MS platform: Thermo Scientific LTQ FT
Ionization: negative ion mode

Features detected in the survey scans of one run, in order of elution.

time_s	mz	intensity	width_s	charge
2094	537.102	2.0e3	17	-
2097	737.325	3.8e3	15	-
2099	695.315	2.5e3	24	-
2099	464.908	1.8e3	114	-
2099	672.312	1.3e3	13	-
2102	806.298	2.7e3	32	-
2102	752.812	1.6e3	38	-
2102	809.326	8.2e2	19	-
2107	661.309	9.7e3	14	1
2107	615.303	3.3e3	14	-
2107	729.297	1.5e3	12	-
2107	1220.540	1.4e3	9	1
2113	717.310	6.0e3	12	2
2113	1389.624	4.3e3	14	-
2113	1343.616	3.4e3	14	1
2113	455.193	2.6e3	20	-
2113	523.181	2.4e3	20	1
2113	501.198	1.4e3	14	-
2113	677.159	1.1e3	17	-
2116	675.163	1.7e3	17	-
2116	221.067	1.5e3	17	-
2119	907.291	4.7e3	14	1
2119	539.215	2.3e3	11	-
2119	716.242	9.9e2	11	-
2122	1094.545	2.5e3	14	1
2122	917.240	1.4e3	14	-
2124	671.294	3.1e3	11	-
2127	669.242	4.8e3	19	1
2127	524.882	7.7e2	51	-
2127	220.767	7.3e2	41	-
2130	933.474	3.0e3	14	1
2130	865.483	9.4e2	11	-
2133	499.183	9.5e2	14	-
2133	740.814	9.2e2	19	-
2133	746.251	7.6e2	11	-
2135	723.290	9.0e3	19	1
2135	1019.512	2.6e3	11	-
2138	805.294	1.5e3	22	-
2138	1057.451	1.4e3	13	-
2138	871.234	1.2e3	13	-
